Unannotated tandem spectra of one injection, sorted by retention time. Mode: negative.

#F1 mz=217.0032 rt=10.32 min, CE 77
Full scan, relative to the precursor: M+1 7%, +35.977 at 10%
<mass_to_charge>59.014 84.889 146.829 174.993 217.003</mass_to_charge>
<int>100 4 5 31 14</int>

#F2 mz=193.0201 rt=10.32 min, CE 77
<mass_to_charge>61.988 76.487 96.435 99.282 104.374 108.043 120.777 134.545</mass_to_charge>
<int>100 5 5 5 5 7 5 5</int>

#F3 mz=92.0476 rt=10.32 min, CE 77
<mass_to_charge>42.572 65.015 92.048</mass_to_charge>
<int>12 26 100</int>

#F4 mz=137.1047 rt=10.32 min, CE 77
<mass_to_charge>94.940 94.980 137.105</mass_to_charge>
<int>10 12 100</int>

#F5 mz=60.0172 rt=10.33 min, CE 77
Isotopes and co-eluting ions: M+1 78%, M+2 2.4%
<mass_to_charge>60.017</mass_to_charge>
<int>100</int>

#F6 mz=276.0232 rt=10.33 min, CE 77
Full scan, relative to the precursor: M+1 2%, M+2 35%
<mass_to_charge>168.993 171.009 185.025 199.986 229.016</mass_to_charge>
<int>100 83 27 37 40</int>

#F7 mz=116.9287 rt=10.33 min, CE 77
<mass_to_charge>43.510 67.422 83.786 99.926 116.929</mass_to_charge>
<int>7 6 7 31 100</int>

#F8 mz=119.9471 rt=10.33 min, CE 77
<mass_to_charge>61.988 66.356 70.399</mass_to_charge>
<int>100 9 8</int>

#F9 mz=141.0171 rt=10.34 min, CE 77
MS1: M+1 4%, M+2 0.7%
<mass_to_charge>59.014</mass_to_charge>
<int>100</int>

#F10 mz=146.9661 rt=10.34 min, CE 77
<mass_to_charge>45.993 61.988</mass_to_charge>
<int>4 100</int>

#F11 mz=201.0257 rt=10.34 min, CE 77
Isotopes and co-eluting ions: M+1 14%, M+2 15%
<mass_to_charge>59.014 62.978 157.036 201.026</mass_to_charge>
<int>100 3 5 6</int>

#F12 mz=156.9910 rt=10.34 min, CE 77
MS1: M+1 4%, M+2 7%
<mass_to_charge>40.066 40.569 59.014 62.654 64.758 106.427</mass_to_charge>
<int>5 6 100 5 6 6</int>

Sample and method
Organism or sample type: Escherichia coli
Acquired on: Thermo Orbitrap Exploris 240
Time: 4 h
Material: bacterial cell pellet
Treatment: untreated growth control
Strain: clinical isolate
Data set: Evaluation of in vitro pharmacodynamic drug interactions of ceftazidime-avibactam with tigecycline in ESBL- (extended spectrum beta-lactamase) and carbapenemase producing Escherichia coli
